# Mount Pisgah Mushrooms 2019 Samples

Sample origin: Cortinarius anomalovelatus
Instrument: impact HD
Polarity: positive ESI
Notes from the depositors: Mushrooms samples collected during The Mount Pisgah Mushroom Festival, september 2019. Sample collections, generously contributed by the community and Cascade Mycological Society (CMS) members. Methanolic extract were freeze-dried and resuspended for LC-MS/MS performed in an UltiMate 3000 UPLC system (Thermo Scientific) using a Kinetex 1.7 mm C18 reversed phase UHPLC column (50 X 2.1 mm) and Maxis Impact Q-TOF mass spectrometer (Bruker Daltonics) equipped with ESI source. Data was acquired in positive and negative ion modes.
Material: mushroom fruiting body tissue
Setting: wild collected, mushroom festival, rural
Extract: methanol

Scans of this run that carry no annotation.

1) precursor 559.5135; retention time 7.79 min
# ++++ >70%
559.515
# + <10%
123.014, 176.085, 181.062, 197.061, 264.255, 265.259, 282.269, 300.270, 365.102, 538.518, 539.523, 556.471, 557.487

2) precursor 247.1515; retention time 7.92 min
# ++++ >70%
124.061
# + <10%
86.066, 119.059, 125.065, 148.068, 165.088, 174.068

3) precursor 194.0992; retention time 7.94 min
# ++++ >70%
176.087
# +++ 30-70%
107.021, 148.053
# ++ 10-30%
105.043, 133.029, 146.038
# + <10%
103.026, 120.055, 121.042, 130.041, 131.025, 131.060, 147.054, 177.090

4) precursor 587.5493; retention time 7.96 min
# ++++ >70%
587.547
# ++ 10-30%
474.309
# + <10%
132.964, 176.087, 181.064, 194.103, 365.097, 380.388, 418.243, 520.349, 530.376, 585.301, 585.466, 585.519

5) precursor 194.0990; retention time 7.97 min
# ++++ >70%
176.086
# +++ 30-70%
107.022, 148.053
# ++ 10-30%
103.028, 105.043, 131.024, 133.028, 146.037
# + <10%
79.023, 120.054, 131.055, 147.053, 149.056, 177.091

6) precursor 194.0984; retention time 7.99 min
# ++++ >70%
176.087
# +++ 30-70%
107.022, 148.052
# ++ 10-30%
105.044, 120.056, 133.029, 146.037, 177.089
# + <10%
91.026, 103.027, 121.039, 131.024, 147.048, 159.059

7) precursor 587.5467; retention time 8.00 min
# ++++ >70%
587.547
# + <10%
123.018, 176.046, 176.085, 195.084, 197.064, 251.149, 289.086, 297.113, 311.187, 365.098, 433.286, 585.445, 585.524

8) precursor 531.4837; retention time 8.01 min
# ++++ >70%
531.482
# +++ 30-70%
365.098
# ++ 10-30%
184.956, 236.132, 366.105
# + <10%
155.047, 174.976, 176.090, 203.033, 237.095, 267.105, 341.186, 529.296, 529.451

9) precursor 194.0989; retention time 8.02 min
# ++++ >70%
176.086
# +++ 30-70%
107.023, 148.053
# ++ 10-30%
105.042, 131.024, 133.028, 146.036, 177.089
# + <10%
82.035, 103.027, 119.024, 120.054, 130.041, 147.044

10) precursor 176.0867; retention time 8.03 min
# ++++ >70%
148.052, 176.087
# +++ 30-70%
107.022
# ++ 10-30%
91.024, 119.024, 120.052, 131.024, 133.029, 146.038
# + <10%
72.050, 103.027, 121.058, 130.039, 147.065

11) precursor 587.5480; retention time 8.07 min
# ++++ >70%
587.549
# + <10%
162.032, 176.043, 176.085, 184.961, 190.104, 193.062, 194.099, 197.058, 365.098, 380.385, 584.298, 585.380, 585.482

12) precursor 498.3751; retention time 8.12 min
# ++++ >70%
236.134, 498.375
# ++ 10-30%
237.137, 480.365
# + <10%
123.018, 144.079, 176.045, 176.087, 184.961, 237.094, 253.092, 295.142, 365.093, 495.261

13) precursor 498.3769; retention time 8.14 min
# ++++ >70%
236.134
# +++ 30-70%
498.375
# ++ 10-30%
176.085, 237.136, 480.364
# + <10%
123.016, 133.996, 144.083, 176.045, 181.061, 211.078, 365.096, 365.148, 495.259

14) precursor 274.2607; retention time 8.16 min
# ++++ >70%
274.261
# ++ 10-30%
106.059, 256.248
# + <10%
70.035, 71.053, 88.046, 105.043, 189.099, 191.070, 203.068, 204.075, 230.121, 230.230, 257.250

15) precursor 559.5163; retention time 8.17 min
# ++++ >70%
559.516
# + <10%
123.018, 175.017, 176.087, 184.962, 237.094, 255.105, 349.154, 365.099, 556.280, 556.467, 557.234, 557.407, 557.474

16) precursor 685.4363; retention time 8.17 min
# ++++ >70%
685.436
# ++ 10-30%
614.479
# + <10%
121.035, 123.016, 176.094, 192.990, 195.081, 295.142, 365.100, 622.035, 682.289, 683.508, 683.589, 683.636

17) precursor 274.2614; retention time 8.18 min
# ++++ >70%
274.260
# ++ 10-30%
106.059, 256.249
# + <10%
70.033, 88.047, 102.063, 105.042, 144.077, 191.066, 218.090, 230.123, 230.230, 254.235, 272.138

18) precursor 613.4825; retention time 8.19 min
# ++++ >70%
613.479
# ++ 10-30%
176.087, 282.267
# + <10%
137.035, 163.048, 177.092, 179.088, 181.063, 184.965, 237.092, 267.100, 311.281, 611.419, 611.499

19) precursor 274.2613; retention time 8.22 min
# ++++ >70%
274.261
# ++ 10-30%
256.249
# + <10%
70.033, 71.055, 88.047, 91.024, 102.064, 105.042, 106.059, 179.072, 192.074, 230.126, 230.231, 254.236

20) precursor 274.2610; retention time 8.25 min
# ++++ >70%
274.261
# ++ 10-30%
106.059, 256.249
# + <10%
70.033, 88.046, 102.063, 105.041, 191.065, 205.081, 217.089, 230.122, 254.232, 255.236, 257.254

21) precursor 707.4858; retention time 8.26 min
# ++++ >70%
639.495
# +++ 30-70%
640.500
# ++ 10-30%
641.506
# + <10%
495.271, 551.332, 607.397, 608.388, 663.461, 705.592

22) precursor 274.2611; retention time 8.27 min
# ++++ >70%
274.260
# ++ 10-30%
256.247
# + <10%
88.044, 102.064, 105.043, 106.059, 110.054, 203.069, 205.084, 218.096, 230.123, 230.232, 233.122

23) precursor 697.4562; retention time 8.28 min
# ++++ >70%
639.495
# +++ 30-70%
640.501
# ++ 10-30%
80.918, 82.915
# + <10%
137.111, 176.087, 364.275, 437.187, 575.504, 597.494, 641.511, 694.561, 695.471, 695.530

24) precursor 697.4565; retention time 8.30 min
# ++++ >70%
639.496
# +++ 30-70%
640.497
# ++ 10-30%
80.917
# + <10%
82.914, 122.074, 197.058, 337.260, 365.097, 433.337, 575.500, 597.479, 598.486, 641.511, 695.457

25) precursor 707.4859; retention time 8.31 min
# ++++ >70%
639.496
# +++ 30-70%
640.499
# ++ 10-30%
607.391, 705.601
# + <10%
176.086, 337.259, 365.095, 495.262, 496.266, 551.328, 608.398, 641.499, 663.457, 704.565

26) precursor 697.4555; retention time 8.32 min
# ++++ >70%
639.498
# +++ 30-70%
640.499
# ++ 10-30%
80.918
# + <10%
123.016, 137.032, 183.045, 194.087, 337.271, 432.328, 575.499, 597.484, 641.493, 695.378, 695.472

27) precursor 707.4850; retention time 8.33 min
# ++++ >70%
639.497
# +++ 30-70%
640.501
# ++ 10-30%
705.604
# + <10%
337.266, 495.260, 496.262, 551.325, 607.389, 608.398, 641.503, 663.457, 664.453, 705.497, 707.481

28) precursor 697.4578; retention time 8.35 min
# ++++ >70%
639.496
# +++ 30-70%
640.501
# ++ 10-30%
80.918, 82.915
# + <10%
123.019, 158.060, 263.222, 282.259, 337.260, 575.504, 641.504, 642.512, 695.521, 695.627

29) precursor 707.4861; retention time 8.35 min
# ++++ >70%
639.497
# +++ 30-70%
640.499, 705.602
# ++ 10-30%
641.508
# + <10%
337.265, 365.100, 495.261, 551.328, 552.331, 607.388, 608.389, 663.454, 664.461, 704.551

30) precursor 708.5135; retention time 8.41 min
# ++++ >70%
495.261, 551.327, 607.392, 663.457
# +++ 30-70%
552.333, 608.395, 664.457
# ++ 10-30%
439.197, 440.200, 496.264, 609.395, 705.599, 706.607
# + <10%
665.468

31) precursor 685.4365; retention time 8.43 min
# ++++ >70%
685.436
# + <10%
609.398

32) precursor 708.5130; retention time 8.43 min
# ++++ >70%
551.326, 607.389, 663.454
# +++ 30-70%
495.263, 552.328, 608.394, 664.457
# ++ 10-30%
439.199, 496.265, 665.460
# + <10%
365.096, 440.201, 553.332, 609.397

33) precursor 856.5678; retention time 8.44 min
# ++++ >70%
176.086, 194.099
# ++ 10-30%
177.090, 195.102
# + <10%
148.053

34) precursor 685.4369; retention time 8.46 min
# ++++ >70%
685.436

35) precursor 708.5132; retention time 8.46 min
# ++++ >70%
495.262, 551.327, 607.390, 663.454
# +++ 30-70%
552.329, 608.393, 664.458
# ++ 10-30%
439.199, 496.266
# + <10%
365.095, 497.267, 553.334, 609.395, 665.461

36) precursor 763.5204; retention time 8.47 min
# ++++ >70%
101.043
# ++ 10-30%
673.529, 760.599
# + <10%
102.044, 236.133, 495.258, 498.373, 500.387, 551.323, 663.452, 672.527, 734.590, 750.590, 761.607

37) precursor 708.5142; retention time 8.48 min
# ++++ >70%
495.263, 551.327, 607.391, 663.455
# +++ 30-70%
552.330, 608.396, 664.458
# ++ 10-30%
439.199, 496.267, 665.461
# + <10%
440.202, 497.271, 553.337, 609.399

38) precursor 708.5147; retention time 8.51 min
# ++++ >70%
495.263, 551.327, 607.391, 663.455
# +++ 30-70%
552.331, 608.394, 664.458
# ++ 10-30%
439.199, 496.266
# + <10%
440.203, 497.272, 553.333, 609.398, 665.463

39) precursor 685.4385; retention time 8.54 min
# ++++ >70%
685.438

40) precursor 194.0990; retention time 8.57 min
# ++++ >70%
176.086
# +++ 30-70%
107.022, 148.053
# ++ 10-30%
105.043, 131.025, 133.029, 146.037, 177.089
# + <10%
79.024, 82.034, 103.026, 108.024, 120.056, 130.040

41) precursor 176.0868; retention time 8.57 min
# ++++ >70%
176.086
# +++ 30-70%
107.023, 148.054
# ++ 10-30%
105.043, 120.055, 131.027, 133.028, 146.037, 147.046
# + <10%
103.030, 121.053, 131.061, 144.033, 174.130

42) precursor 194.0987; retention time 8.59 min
# ++++ >70%
176.086
# +++ 30-70%
148.052
# ++ 10-30%
105.043, 107.022, 131.026, 133.030, 146.037
# + <10%
91.025, 103.026, 105.017, 120.056, 130.040, 147.056, 177.088

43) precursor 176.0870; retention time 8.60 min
# ++++ >70%
176.086
# +++ 30-70%
107.022, 133.027, 148.052
# ++ 10-30%
103.028, 120.057, 131.026, 146.039
# + <10%
80.018, 91.024, 105.042, 147.042, 147.065, 149.058

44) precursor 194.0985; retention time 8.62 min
# ++++ >70%
176.086
# +++ 30-70%
107.022, 148.053
# ++ 10-30%
105.042, 131.025, 133.029, 146.036
# + <10%
91.025, 103.026, 120.056, 121.039, 135.042, 149.055, 177.091

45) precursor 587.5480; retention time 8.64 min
# ++++ >70%
587.547
# + <10%
175.019, 176.045, 176.091, 194.097, 197.061, 200.956, 365.100, 367.165, 433.283, 437.189, 584.276, 585.338, 585.532

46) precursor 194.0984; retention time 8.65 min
# ++++ >70%
176.087
# +++ 30-70%
107.022, 148.053
# ++ 10-30%
105.044, 120.054, 131.025, 133.029, 146.037
# + <10%
82.035, 91.024, 103.027, 130.042, 135.042, 177.089

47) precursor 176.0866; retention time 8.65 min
# ++++ >70%
176.087
# +++ 30-70%
107.022, 148.052
# ++ 10-30%
103.026, 120.055, 131.025, 133.026, 144.034, 146.038
# + <10%
105.046, 131.046, 134.043, 135.043, 147.066

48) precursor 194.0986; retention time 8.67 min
# ++++ >70%
176.087
# +++ 30-70%
107.023, 148.053
# ++ 10-30%
105.043, 120.056, 131.025, 133.028, 146.037, 177.090
# + <10%
82.034, 103.028, 130.040, 131.059, 147.054

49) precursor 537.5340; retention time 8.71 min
# ++++ >70%
282.267
# ++ 10-30%
281.281, 283.270, 299.294
# + <10%
256.249, 284.276, 300.297, 535.287, 537.530

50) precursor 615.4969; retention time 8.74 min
# ++++ >70%
615.496
# ++ 10-30%
559.518, 613.550
# + <10%
162.028, 176.086, 181.067, 237.097, 253.126, 281.282, 282.269, 299.297, 365.095, 560.511, 613.347

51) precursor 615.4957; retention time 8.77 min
# ++++ >70%
615.494
# ++ 10-30%
123.014, 559.512, 613.334, 613.523
# + <10%
176.043, 176.087, 192.015, 195.095, 349.197, 365.083, 560.526, 613.469

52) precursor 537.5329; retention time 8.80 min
# ++++ >70%
282.267
# ++ 10-30%
281.284, 283.269, 299.293
# + <10%
123.016, 134.979, 176.045, 176.088, 256.253, 284.280, 300.296, 311.279, 499.269, 537.528

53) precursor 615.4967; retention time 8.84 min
# ++++ >70%
615.497
# + <10%
176.090, 177.068, 181.064, 237.101, 303.220, 313.262, 337.263, 359.243, 365.097, 461.392, 613.281, 613.512, 613.551

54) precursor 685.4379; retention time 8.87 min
# ++++ >70%
685.437
# +++ 30-70%
615.495
# ++ 10-30%
616.501
# + <10%
176.042, 181.026, 192.008, 195.078, 239.076, 269.060, 617.508, 683.335, 683.405, 683.585, 683.633

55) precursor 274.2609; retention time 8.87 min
# ++++ >70%
274.262
# ++ 10-30%
230.122, 256.247
# + <10%
88.046, 91.024, 102.063, 105.042, 106.060, 191.064, 205.086, 218.094, 233.114, 254.232, 272.309

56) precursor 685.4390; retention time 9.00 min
# ++++ >70%
685.437
# + <10%
176.049, 176.086, 191.016, 194.099, 231.052, 258.118, 365.094, 497.273, 682.269, 682.417, 683.378, 683.495, 683.625

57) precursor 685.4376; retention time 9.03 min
# ++++ >70%
685.435
# + <10%
123.018, 162.028, 176.047, 176.087, 184.961, 195.080, 216.906, 323.135, 341.202, 501.188, 609.409, 683.536, 683.618

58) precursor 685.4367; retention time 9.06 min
# ++++ >70%
685.436
# + <10%
123.016, 158.938, 162.028, 176.046, 184.965, 237.091, 258.116, 339.140, 365.097, 682.622, 683.423, 683.574, 683.638

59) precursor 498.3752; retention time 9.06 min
# ++++ >70%
236.133, 498.377
# ++ 10-30%
237.137, 365.094, 480.361
# + <10%
133.993, 137.034, 176.043, 176.087, 181.062, 184.960, 203.034, 337.261, 366.099

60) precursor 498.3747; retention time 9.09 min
# ++++ >70%
236.133, 498.375
# ++ 10-30%
237.135, 365.097, 480.360
# + <10%
144.079, 158.940, 162.090, 176.046, 176.088, 177.064, 181.064, 366.099, 495.249

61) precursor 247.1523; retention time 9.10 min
# ++++ >70%
124.062
# ++ 10-30%
125.065, 148.064
# + <10%
107.033, 123.067, 149.051, 158.943, 165.093, 174.070

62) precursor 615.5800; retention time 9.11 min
# ++++ >70%
615.578
# + <10%
133.994, 134.980, 162.027, 176.045, 176.085, 179.047, 181.065, 184.958, 192.006, 255.104, 365.096, 613.346, 613.548

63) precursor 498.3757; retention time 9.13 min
# ++++ >70%
236.134
# +++ 30-70%
498.377
# ++ 10-30%
237.138, 365.096, 480.363
# + <10%
176.046, 184.961, 197.062, 203.038, 223.075, 366.099, 387.081, 436.377, 481.372

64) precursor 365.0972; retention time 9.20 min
# ++++ >70%
365.097
# ++ 10-30%
90.947, 158.941, 203.035
# + <10%
184.871, 184.960, 185.021, 204.036

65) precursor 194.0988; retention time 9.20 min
# ++++ >70%
176.086
# +++ 30-70%
148.053
# ++ 10-30%
105.043, 107.023, 131.025, 133.028, 146.037
# + <10%
82.036, 94.037, 120.056, 130.041, 132.026, 147.056, 177.090

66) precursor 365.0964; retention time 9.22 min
# ++++ >70%
365.096
# ++ 10-30%
90.948, 158.943, 203.032
# + <10%
162.029, 184.870

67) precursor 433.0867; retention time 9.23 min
# ++++ >70%
365.097
# ++ 10-30%
158.942, 203.035, 366.101
# + <10%
90.948, 104.965, 164.994, 184.871, 226.933, 367.106, 387.084

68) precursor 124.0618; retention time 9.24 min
# ++++ >70%
124.061
# +++ 30-70%
83.031
# ++ 10-30%
80.018, 107.033
# + <10%
79.024, 84.034, 105.020, 106.039, 121.060, 122.070

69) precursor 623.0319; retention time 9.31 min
# ++++ >70%
540.003, 623.031
# +++ 30-70%
477.986
# ++ 10-30%
393.963, 413.971, 455.979, 475.989, 541.008, 558.017
# + <10%
289.931, 331.948, 351.952, 353.945, 415.964

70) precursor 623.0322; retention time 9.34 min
# ++++ >70%
540.004, 623.031
# +++ 30-70%
477.984
# ++ 10-30%
331.945, 393.965, 413.971, 455.984, 475.989, 541.004, 558.017
# + <10%
287.936, 351.951, 415.963, 457.976

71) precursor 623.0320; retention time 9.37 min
# ++++ >70%
540.004, 623.032
# ++ 10-30%
393.962, 415.965, 455.983, 475.989, 477.985, 558.015
# + <10%
289.930, 290.915, 331.946, 413.970, 457.980, 541.006

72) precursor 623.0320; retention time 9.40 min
# ++++ >70%
540.004, 623.032
# ++ 10-30%
393.964, 455.981, 475.988, 477.986, 558.016
# + <10%
289.929, 331.944, 351.948, 413.971, 415.965, 457.977, 541.007

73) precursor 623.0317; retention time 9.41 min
# ++++ >70%
540.005, 623.032
# +++ 30-70%
477.985
# ++ 10-30%
393.962, 413.969, 415.966, 455.983, 475.989, 541.009, 558.014
# + <10%
287.934, 331.945, 351.949, 457.979

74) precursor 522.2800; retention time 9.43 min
# ++++ >70%
337.264
# ++ 10-30%
88.010, 98.955, 133.075, 154.990, 173.001, 263.225, 338.267, 433.283
# + <10%
95.057, 184.054, 245.210, 250.921, 350.259

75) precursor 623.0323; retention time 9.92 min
# ++++ >70%
540.004, 623.032
# +++ 30-70%
477.986, 558.017
# ++ 10-30%
331.945, 393.963, 413.970, 455.984, 475.990
# + <10%
289.932, 351.950, 415.966, 457.978, 541.007

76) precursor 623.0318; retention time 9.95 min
# ++++ >70%
540.004, 623.031
# +++ 30-70%
477.984
# ++ 10-30%
331.944, 393.963, 413.970, 415.966, 455.981, 475.991, 558.014
# + <10%
289.931, 351.952, 353.946, 541.006

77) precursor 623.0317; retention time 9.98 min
# ++++ >70%
540.004, 623.031
# +++ 30-70%
477.984
# ++ 10-30%
393.963, 413.970, 415.966, 455.984, 475.988, 541.008, 558.015
# + <10%
289.931, 331.944, 351.950, 457.977

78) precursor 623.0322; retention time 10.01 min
# ++++ >70%
540.004, 623.032
# +++ 30-70%
477.985
# ++ 10-30%
393.963, 415.967, 455.983, 475.990, 558.016
# + <10%
289.932, 331.945, 351.949, 413.972, 457.978, 541.010
